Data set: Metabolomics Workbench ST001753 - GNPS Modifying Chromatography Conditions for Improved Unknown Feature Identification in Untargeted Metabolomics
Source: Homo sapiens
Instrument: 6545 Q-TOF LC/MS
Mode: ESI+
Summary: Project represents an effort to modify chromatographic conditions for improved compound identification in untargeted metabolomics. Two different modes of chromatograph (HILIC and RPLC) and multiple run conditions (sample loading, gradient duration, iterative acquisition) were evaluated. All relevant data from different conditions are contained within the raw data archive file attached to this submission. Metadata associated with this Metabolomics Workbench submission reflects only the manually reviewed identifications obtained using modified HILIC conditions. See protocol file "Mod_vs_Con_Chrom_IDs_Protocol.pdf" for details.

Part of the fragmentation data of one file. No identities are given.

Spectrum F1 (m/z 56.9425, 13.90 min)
peaks = {56.9424: 100, 40.0261: 4, 43.0183: 3, 42.0351: 2, 41.0384: 2}

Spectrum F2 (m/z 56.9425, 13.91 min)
peaks = {56.9427: 100, 41.0259: 8, 42.0337: 7, 55.0372: 6, 44.9991: 2}

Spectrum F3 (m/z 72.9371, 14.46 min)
peaks = {72.9374: 100, 55.9347: 49, 57.0576: 28, 44.0510: 24, 42.0343: 18, 43.0188: 5, 43.0361: 5, 41.0272: 4, 55.0548: 3, 53.0397: 2, 44.9919: 2, 51.0233: 2, 56.0481: 2, 43.9834: 2}

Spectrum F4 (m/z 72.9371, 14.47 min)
peaks = {55.9350: 100, 72.9371: 72, 57.0582: 19, 55.0562: 17, 44.0496: 15, 56.0501: 10, 41.0268: 9, 44.9929: 9, 42.0348: 5, 53.0379: 4, 56.9649: 4}

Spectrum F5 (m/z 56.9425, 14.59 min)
peaks = {56.9420: 100, 42.0350: 33, 41.0247: 5}

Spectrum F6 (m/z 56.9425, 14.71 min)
peaks = {56.9412: 100, 42.0344: 75, 41.0389: 10, 41.0247: 4}

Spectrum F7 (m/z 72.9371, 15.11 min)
peaks = {72.9372: 100, 55.9349: 94, 57.0578: 25, 42.0343: 18, 55.0543: 13, 56.0584: 7, 44.0499: 6, 44.0139: 6, 56.0505: 5, 53.0388: 5, 58.0525: 4, 53.9392: 4, 45.0338: 3, 43.9838: 3}

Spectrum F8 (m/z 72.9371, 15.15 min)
peaks = {72.9373: 100, 55.9348: 73, 57.0578: 36, 56.0509: 17, 42.0346: 10, 55.0551: 8, 44.0499: 7, 44.9968: 6, 55.9564: 5, 44.9791: 4, 45.0329: 3, 55.0174: 2}

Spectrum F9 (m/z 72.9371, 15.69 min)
peaks = {72.9371: 100, 55.9346: 82, 55.0542: 21, 57.0569: 16, 42.0342: 14, 44.0507: 12, 44.9933: 7, 45.0343: 7, 44.9808: 5, 56.0489: 5, 52.0312: 4, 53.0384: 4, 58.0608: 3}

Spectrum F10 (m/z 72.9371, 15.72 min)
peaks = {72.9369: 100, 55.9345: 84, 57.0577: 42, 55.0539: 34, 42.0343: 28, 56.0517: 10, 44.0507: 6, 58.0614: 5, 43.0178: 4, 44.9934: 4, 44.9800: 3}

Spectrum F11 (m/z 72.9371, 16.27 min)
peaks = {72.9373: 100, 55.9350: 50, 44.0507: 10, 44.9963: 9, 57.0584: 8, 51.0241: 4, 42.0340: 3, 56.0578: 3, 43.0367: 2}

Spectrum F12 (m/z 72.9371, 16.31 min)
peaks = {72.9373: 100, 55.9353: 80, 55.0548: 10, 44.0500: 5, 56.0502: 5, 57.0565: 4, 71.0684: 3}
